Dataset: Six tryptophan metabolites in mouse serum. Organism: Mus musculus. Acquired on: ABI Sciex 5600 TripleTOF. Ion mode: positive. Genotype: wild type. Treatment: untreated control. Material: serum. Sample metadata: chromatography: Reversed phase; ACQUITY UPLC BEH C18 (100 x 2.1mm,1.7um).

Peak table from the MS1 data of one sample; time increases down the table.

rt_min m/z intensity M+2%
14.49 614.422 1.4e3 -
14.53 587.423 1.6e3 -
14.53 299.143 1.4e3 -
14.53 484.352 1.4e3 -
14.57 449.292 1.4e3 -
14.61 566.314 7.9e2 -
14.65 543.322 1.5e3 -
14.65 279.634 1.1e3 -
14.69 553.356 1.0e3 -
14.69 628.429 1.0e3 -
14.73 454.303 1.6e3 -
14.73 313.163 1.3e3 -
14.73 426.309 1.3e3 -
14.73 584.402 8.8e2 -
14.73 713.469 7.8e2 -
14.77 685.472 1.4e3 -
14.77 586.416 1.2e3 -
14.77 934.534 8.9e2 -
14.77 338.220 8.1e2 -
14.81 351.238 1.4e3 -
14.81 542.393 1.4e3 -
14.81 618.920 1.4e3 -
14.81 616.944 1.3e3 -
14.81 412.290 7.2e2 -
14.85 313.140 1.1e3 -
14.85 641.439 1.1e3 -
14.85 698.398 9.3e2 -
14.89 431.260 9.1e2 -
14.93 499.370 1.0e3 -
14.93 594.433 7.9e2 -
14.93 371.207 5.6e2 -
14.93 711.503 5.4e2 -
14.93 173.078 4.1e2 -
14.93 99.968 3.9e2 -
14.97 563.369 9.0e2 -
14.97 596.908 8.0e2 -
14.97 658.473 6.8e2 -
14.97 60.044 6.1e2 -
15.01 301.162 1.6e3 -
15.01 506.358 1.0e3 -
15.01 352.237 5.0e2 -
15.01 115.963 4.6e2 -
15.05 305.154 1.3e3 -
15.05 632.262 1.1e3 -
15.05 482.332 1.0e3 -
15.05 349.271 8.7e2 -
15.05 475.285 8.3e2 -
15.05 274.276 5.9e2 -
15.05 138.977 5.2e2 -
15.05 274.168 4.8e2 -
15.05 122.964 3.9e2 -
15.09 614.418 1.7e3 -
15.09 293.197 1.5e3 -
15.09 312.326 1.3e3 -
15.09 480.335 1.1e3 -
15.09 357.187 1.1e3 -
15.09 502.348 9.9e2 -
15.09 285.132 9.9e2 -
15.09 535.345 9.8e2 -
15.09 574.897 7.8e2 -
15.09 670.457 7.2e2 -
15.09 184.985 6.5e2 -
15.09 440.284 6.0e2 -
15.09 319.158 5.2e2 -
15.09 332.210 4.9e2 -
15.09 150.127 4.1e2 -
15.13 458.321 1.6e3 -
15.13 359.205 1.5e3 -
15.13 432.280 1.2e3 -
15.13 572.417 9.9e2 -
15.13 480.284 9.1e2 -
15.13 392.229 8.9e2 -
15.13 545.375 8.9e2 -
15.13 162.076 8.3e2 -
15.13 84.994 8.1e2 -
15.13 90.507 7.9e2 -
15.13 504.330 7.0e2 -
15.13 255.121 6.6e2 -
15.13 460.797 5.9e2 -
15.13 562.863 5.7e2 -
15.13 184.058 5.6e2 -
15.13 78.999 4.8e2 -
15.13 197.079 4.1e2 -
15.17 327.251 1.6e3 -
15.17 388.252 6.1e2 -
15.17 616.455 5.7e2 -
15.17 505.389 4.7e2 -
15.17 145.954 4.4e2 -
15.21 645.463 8.2e2 -
15.21 667.481 6.1e2 -
15.21 140.068 4.4e2 -
15.25 528.309 8.2e2 -
15.25 550.404 7.3e2 -
15.25 647.941 5.1e2 -
15.29 678.479 1.1e3 -
15.33 592.432 1.4e3 -
15.33 634.454 1.2e3 -
15.33 483.353 1.1e3 -
15.33 620.390 1.1e3 -
15.33 414.319 6.8e2 -
